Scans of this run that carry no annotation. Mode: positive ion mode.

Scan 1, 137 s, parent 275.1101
s >33%	275.1119
m 8-33%	95.0491,118.0264,119.0827,122.0975,124.0471,137.0983,142.0880,143.0317,160.0507,164.0924,165.0871,205.0893,209.0887,210.0528,211.0913,217.1017,223.0968,225.0907,228.0801,229.0918,235.1963,241.1427,242.0381,253.0554,257.1401,257.2453,264.0559

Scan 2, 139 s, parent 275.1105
s >33%	275.1091
m 8-33%	217.1031,259.1572
w <8%	85.1009,106.0449,113.0562,116.0349,127.0408,129.0677,145.0526,151.0741,155.0676,171.0715,181.1270,182.1183,183.1500,187.0067,197.0668,198.0839,211.1430,215.1370,219.0591,235.0257,248.0817,257.1944,259.1158,273.0735,273.1984

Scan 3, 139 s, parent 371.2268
s >33%	89.0601,133.0857,371.2286
m 8-33%	104.0440,134.0890,138.1034,141.0958,155.0205,177.1109,181.0807,183.0666,195.0666,198.0781,199.0831,205.0841,209.1124,211.1044,213.1054,214.0740,223.1621,233.0943,273.1425,286.0494,292.7047,333.6804,347.1410,368.9603,369.2191

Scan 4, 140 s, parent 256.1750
s >33%	239.1494
m 8-33%	89.0581,133.0865,240.1505
w <8%	81.0667,95.0860,97.0643,99.0778,107.0751,115.0754,122.0953,129.0565,134.0928,135.0876,175.0782,180.0756,183.0747,183.0982,195.1014,197.0807,203.0191,206.0927,212.0340,218.0950,219.2069,237.1136,239.1919,256.1788

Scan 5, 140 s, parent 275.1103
s >33%	275.1121
m 8-33%	169.0933,216.1295,217.1098,257.1032,257.1561
w <8%	116.0321,130.0521,134.0314,134.0545,141.0887,142.0515,142.0894,157.0867,183.0947,186.1187,194.1172,195.1031,199.0448,205.0893,208.0838,211.1058,215.0387,222.1476,230.0721,257.2440,259.1124,267.0558

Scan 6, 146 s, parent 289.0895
s >33%	289.0909
m 8-33%	116.0707,123.0453,139.0399,158.0976,207.0629,231.0824,259.0822,287.1164
w <8%	102.0543,128.0692,129.0588,147.0410,161.0660,176.0529,179.0702,181.0478,188.0794,201.1061,214.1468,215.0963,217.0337,223.1385,242.1868,251.2135,255.1645,268.0738,271.0342

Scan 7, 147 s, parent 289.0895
s >33%	289.0902
m 8-33%	123.0424,139.0403,174.0775,231.0826
w <8%	108.0565,121.0388,122.0602,139.0700,141.0935,142.1226,143.1055,161.0735,165.0556,169.0442,173.1214,221.0716,226.1119,243.0258,249.0879,253.1866,263.0748,269.1358,271.0831,272.1821,273.1656,275.0647,280.1025

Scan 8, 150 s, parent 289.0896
s >33%	289.0892
m 8-33%	85.1038,104.0399,109.0278,113.0984,115.0774,123.0394,130.0565,139.0394,143.1053,147.0466,153.0959,154.0912,163.0753,165.0540,169.0529,197.0945,199.0615,207.0618,213.0889,227.0155,232.0906,246.1783,255.1292,266.1695,270.0994,271.1549,272.1870

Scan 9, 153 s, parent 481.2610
s >33%	481.2602
m 8-33%	209.0796,225.1072,275.0846,281.1065,283.1477
w <8%	133.0895,147.0516,165.1306,185.0827,194.0568,210.0860,220.0677,227.0909,251.1293,253.1147,263.1343,264.1142,265.1018,265.1419,269.1304,279.1186,281.1389,297.1310,311.1489,317.1334,341.0895,478.2523

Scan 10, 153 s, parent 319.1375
s >33%	319.1370
m 8-33%	89.0682,109.9932,127.1014,132.1028,135.0530,137.0611,147.1022,162.0666,169.0908,170.0694,179.1127,182.0970,184.0687,194.0591,199.1374,205.0865,205.1246,209.0842,212.1412,230.1264,237.1089,240.0690,261.1313,265.1472,295.0119,303.1410,317.2158

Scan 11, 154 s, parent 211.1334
s >33%	95.0511,105.0706,109.0628,109.1027,125.0589,125.0989,127.0409,133.0735,134.1078,149.1079,150.1389,153.0963,166.1182,168.0687,169.1231,171.1054,175.1134,192.1105,193.0871,195.0996,201.0976,203.0617
m 8-33%	107.0864,121.1045,137.0309,192.0755,193.1205,194.1308

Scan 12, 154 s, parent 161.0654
s >33%	97.1016,138.0441,143.0719,147.0483,161.0646
m 8-33%	84.9609,96.0812,97.9728,97.9925,98.0377,99.0798,100.0717,100.9926,113.0394,114.0859,125.0569,125.0936,126.0469,128.0332,129.0430,130.0431,131.9749,139.0507,141.9568,142.0910,143.1037,145.0671,148.0465

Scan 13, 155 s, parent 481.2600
s >33%	481.2606
m 8-33%	185.0841,197.0786,223.1039,251.0939,279.1192,281.1021,281.1333,283.1515
w <8%	153.0885,161.0634,169.1424,202.0421,209.0799,225.1073,227.0888,250.1495,267.1278,271.1113,284.1539,297.1326,297.1692,299.1175,307.0768,311.1162,365.1401,397.1487,478.6739

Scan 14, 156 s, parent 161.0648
s >33%	161.0642
m 8-33%	96.0207,97.1069,98.1027,99.0778,100.9926,101.0845,106.0060,117.0350,118.0458,119.0870,122.0426,125.0611,125.0959,126.0430,126.0992,129.0384,137.0611,138.0427,138.0660,139.0495,142.0515,143.0056,143.0699,143.1058,145.0168,148.0557,150.0487

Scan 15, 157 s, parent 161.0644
s >33%	161.0655
m 8-33%	97.1010,97.9687,97.9944,99.0837,109.0673,113.0351,114.1241,115.0796,115.0946,125.0605,125.0971,126.0462,126.1004,128.0354,130.0498,131.0447,138.0417,139.0504,141.0604,143.0711,143.1070,145.0191,146.0215,147.0503,148.0573,149.0665,152.0645

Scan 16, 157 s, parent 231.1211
s >33%	192.0891,231.1210
m 8-33%	75.0417,97.0599,99.0441,112.0859,117.0672,118.0480,135.0483,139.1075,153.0860,156.0768,156.1090,167.1497,171.0611,172.1006,177.0963,179.1073,182.0915,196.0940,201.0947,201.1426,205.1320,211.1335,213.1143,214.1118,214.1426,222.1002

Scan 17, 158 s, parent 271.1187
s >33%	271.1196
m 8-33%	97.1049,159.0713,161.0696,183.0988,195.0958,211.1013,228.1147,264.1107
w <8%	95.0491,101.0605,103.0718,127.0430,137.0587,163.0804,164.0924,167.0735,175.0729,188.1447,197.0471,203.0587,211.1317,211.2039,217.1221,235.0926,238.0279,240.0442,249.0846

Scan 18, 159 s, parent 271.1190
s >33%	271.1174
m 8-33%	141.0864,207.1099,212.0731,226.0959,228.1127,249.0643
w <8%	97.1010,103.0426,133.0687,135.1176,137.0959,139.1215,157.0817,161.0629,167.1034,177.0883,184.0308,185.0732,186.0888,213.0822,222.0823,229.0888,230.1041,231.0409,253.1412,253.1699,255.1368

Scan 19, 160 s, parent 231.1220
s >33%	231.1187
m 8-33%	95.0510,117.0586,118.0482,120.0958,123.0844,130.0828,141.0934,142.0396,153.0893,157.0867,172.0965,186.0427,197.1162,209.0887,212.0861,212.1497,213.1093
w <8%	108.0875,111.0423,122.0645,161.0608,167.0341,171.0675,191.0765,196.0382,204.1224,222.1001

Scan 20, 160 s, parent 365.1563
s >33%	321.1200,363.1628,365.1565
m 8-33%	107.0503,113.0245,127.1192,147.1166,167.0734,180.0690,181.0521,183.0644,183.0821,191.0875,193.1292,198.1202,205.0892,210.0902,221.0437,223.1008,227.1012,252.1216,257.0954,305.1255,313.0065,322.1243,348.1647,363.1029,363.2431

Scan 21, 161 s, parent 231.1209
s >33%	81.0309,93.0690,97.0974,109.1005,118.0510,129.0519,136.0806,139.0770,139.1129,151.0415,153.0589,153.0934,155.1056,156.1065,170.1263,175.1071,186.1539,194.1196,197.1141,210.0643,210.1594,213.1121,214.1124,214.1445,218.0979,219.0708,223.0997,231.1208

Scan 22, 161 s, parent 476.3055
s >33%	133.0849,265.1350,281.1033,459.2816,460.2879,476.3076
m 8-33%	89.0615,95.0472,102.0662,103.0366,139.0388,150.1047,167.0692,177.1107,185.0802,194.0605,209.0835,221.0802,227.0912,279.1444,291.0865,299.1681,315.0039,333.0524,343.1042,346.1415,377.1463,379.1372

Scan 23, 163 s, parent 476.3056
s >33%	133.0858,185.0826,194.0573,459.2815,476.3101
m 8-33%	161.0632,177.1120,182.0619,192.0835,196.0743,197.0826,204.0751,205.0038,209.0820,223.0966,227.0901,232.0755,233.1124,247.1056,271.0894,271.1418,281.1057,291.0876,329.1419,342.1510,439.1906,441.1259,461.2827

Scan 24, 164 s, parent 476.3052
s >33%	133.0845,185.0834,291.0828,459.2785,476.3057
m 8-33%	86.0989,89.0584,133.0467,139.0361,177.1093,194.0579,197.0824,209.0791,217.0686,225.1085,227.0877,246.1270,251.0845,263.0932,272.1300,281.1020,292.0926,299.1127,317.1208,341.1185,376.6561,443.1282,460.2868

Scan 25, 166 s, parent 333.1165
s >33%	333.1157
m 8-33%	137.0596,165.0896,167.0673,244.0929,275.1101,276.1140
w <8%	107.0873,113.1346,124.0847,137.0983,145.0829,159.0236,161.0672,193.0850,194.0863,201.1171,205.0152,213.0933,217.1301,245.1034,252.0923,256.1146,275.1536,281.1647,290.1456,316.1233,331.1539

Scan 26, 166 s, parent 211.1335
s >33%	109.0652,124.1246,130.0724,133.0985,135.0788,149.0252,165.1308,169.0545,180.0743,191.0874,193.0892,193.1154,195.1044,211.1346
m 8-33%	95.0517,116.0563,118.0350,121.1000,123.0778,135.1146,147.1165,150.1364,154.0961,167.0689,171.0610,175.0755,192.1089,200.0585

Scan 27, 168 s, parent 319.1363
s >33%	319.1374
m 8-33%	261.1317
w <8%	95.0200,95.0859,111.0779,123.0373,125.0833,133.0894,153.0540,161.0629,166.0552,167.0675,182.0566,197.0784,199.0475,207.1013,209.0811,210.0845,213.0455,217.1301,236.0599,237.0873,249.1443,263.0940,300.1868,301.1313,303.0767,317.2094

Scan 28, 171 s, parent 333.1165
s >33%	333.1164
m 8-33%	275.1086
w <8%	89.0585,109.1026,129.1151,137.0620,144.0630,154.1183,167.0661,171.0662,183.0786,187.1000,205.0890,217.0940,232.0604,239.1026,244.0902,247.0887,249.1129,261.1757,268.0703,276.1147,277.0861,279.1316,279.1991,283.8847,294.9946,331.1757

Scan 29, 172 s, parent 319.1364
s >33%	319.1364
m 8-33%	80.0550,93.0710,104.0988,171.0593,179.0336,182.0601,183.0795,185.0771,194.0553,195.0618,196.0622,197.0804,206.0470,209.0811,210.0847,210.1537,221.0791,234.0818,236.0678,251.0910,252.0956,263.0885,264.0950,281.1017,282.1051,299.1088,317.1585

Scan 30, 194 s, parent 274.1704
s >33%	89.0596,102.0670,124.0807,133.0859,155.0980,177.1123
m 8-33%	80.0563,134.0863,142.0958,146.0937,164.1031,199.1269,208.1295,221.1389,230.1441,237.1884,265.1631,274.1700
w <8%	87.0397,90.0641,107.0658,111.0715,168.1089,173.1188,178.1163,183.1016,222.1466,257.1489

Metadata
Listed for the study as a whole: Homo sapiens, environmental samples
Instrument: maXis
Study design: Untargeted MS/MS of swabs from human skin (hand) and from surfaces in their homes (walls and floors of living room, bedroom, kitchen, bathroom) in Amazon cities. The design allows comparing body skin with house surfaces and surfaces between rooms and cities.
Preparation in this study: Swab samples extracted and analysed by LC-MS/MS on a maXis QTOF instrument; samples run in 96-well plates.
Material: house floor surface
Title: Amazon skin and environmental samples
